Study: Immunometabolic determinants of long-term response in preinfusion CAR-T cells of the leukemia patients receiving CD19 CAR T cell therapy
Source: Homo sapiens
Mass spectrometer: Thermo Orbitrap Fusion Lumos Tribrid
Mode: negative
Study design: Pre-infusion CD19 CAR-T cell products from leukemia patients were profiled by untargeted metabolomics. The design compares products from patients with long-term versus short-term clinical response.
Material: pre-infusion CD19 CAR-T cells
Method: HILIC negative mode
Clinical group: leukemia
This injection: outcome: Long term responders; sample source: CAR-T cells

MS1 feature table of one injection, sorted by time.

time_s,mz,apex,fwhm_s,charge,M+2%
843,201.6831,6.2e4,16,-,-
843,172.1060,2.8e4,27,-,-
844,202.0416,4.8e4,2,-,-
845,202.4733,7.8e4,15,3,-
845,116.9343,4.0e4,16,-,-
847,112.9992,2.5e5,29,-,-
849,153.0921,2.8e4,13,-,-
850,156.0013,1.0e5,108,-,-
850,202.0480,5.3e4,5,-,-
850,213.8792,2.7e4,23,-,-
851,180.0337,2.8e4,56,-,-
851,197.0819,2.6e4,85,-,-
852,177.0205,2.7e4,18,-,-
853,112.9889,9.7e4,4,-,-
853,112.9915,2.7e4,4,-,-
853,243.0874,2.6e4,38,-,-
853,299.9714,2.6e4,5,-,-
853,202.1156,3.1e4,6,-,-
856,221.0812,2.8e4,5,-,-
856,202.4722,4.3e4,7,-,-
857,178.2910,3.1e4,4,-,-
857,112.9894,9.6e4,4,-,-
857,202.0468,5.9e4,13,-,-
857,202.0262,3.2e4,4,-,-
859,155.0093,3.5e4,33,-,-
859,186.9336,2.8e4,6,-,-
861,113.9942,5.7e4,8,-,-
862,112.9991,2.5e5,25,-,-
863,202.0568,1.8e5,4,-,-
863,202.0519,5.7e4,6,-,-
863,202.8093,4.0e4,14,-,-
863,112.9812,4.1e4,6,-,-
865,160.9355,1.7e5,128,-,-
865,116.9342,3.2e4,11,-,-
865,202.0581,1.7e5,4,-,-
867,288.0016,3.1e4,7,-,-
867,178.2924,3.8e4,8,-,-
869,85.0059,2.8e4,7,-,-
870,173.9575,1.1e5,104,-,-
870,113.9942,8.2e4,9,-,-
870,80.9168,2.7e4,69,-,-
870,173.0041,1.0e5,161,-,-
870,195.1389,3.0e4,75,-,-
870,288.0131,2.8e4,4,-,-
871,112.9893,1.0e5,6,-,-
871,202.1024,7.6e4,16,-,-
871,278.9283,2.7e4,12,-,-
872,202.0547,8.4e4,6,-,-
872,202.0375,5.3e4,4,-,-
873,165.0193,2.5e5,203,-,-
873,160.9115,9.5e4,111,-,-
873,113.9943,1.1e5,5,-,-
873,201.6827,7.0e4,6,-,-
873,202.0450,5.1e4,3,-,-
873,202.1087,3.9e4,3,-,-
874,292.9457,2.6e5,115,-,-
876,136.9912,1.0e5,107,-,-
876,202.0486,7.1e4,5,-,-
877,202.0540,7.7e4,5,-,-
877,202.1151,2.9e4,8,-,-
877,283.1547,2.8e4,41,-,-
877,231.9434,2.8e4,15,-,-
878,278.9970,2.7e4,27,-,-
878,112.9991,2.1e5,4,-,-
879,112.9894,1.0e5,11,-,-
879,185.0819,8.6e4,232,-,-
879,336.9351,3.2e4,78,-,-
879,288.0131,2.7e4,6,-,-
879,93.0094,2.4e5,107,-,-
880,288.0017,3.2e4,5,-,-
880,85.0064,2.9e4,12,-,-
881,202.0612,1.5e5,4,-,-
881,113.9942,1.4e5,5,-,-
881,202.4723,6.1e4,3,-,-
882,156.9985,7.6e4,103,-,-
882,313.2384,2.7e4,15,-,-
883,159.0663,9.1e4,112,-,-
883,330.9189,8.7e4,111,-,-
883,116.9341,3.7e4,6,-,-
883,255.8217,2.7e4,5,-,-
883,129.0558,2.5e5,293,-,-
883,202.4747,8.7e4,28,-,-
885,113.0243,5.3e4,7,-,-
885,125.9000,4.5e4,50,-,-
886,83.0502,2.6e4,71,-,-
886,202.0470,5.2e4,7,-,-
886,288.0015,3.3e4,6,-,-
887,115.0037,8.3e4,166,-,-
887,288.0131,2.7e4,4,-,-
888,202.0580,1.3e5,14,-,-
888,158.9118,1.1e5,110,-,-
888,202.0419,5.5e4,5,-,-
888,112.9817,3.6e4,11,-,-
889,129.0306,1.1e5,113,-,-
889,202.0362,3.9e4,4,-,-
890,202.1130,4.0e4,18,-,-
890,290.9687,2.8e5,103,-,-
890,202.0612,2.3e5,13,-,-
890,202.8093,4.6e4,22,-,-
890,178.2918,4.6e4,11,-,-
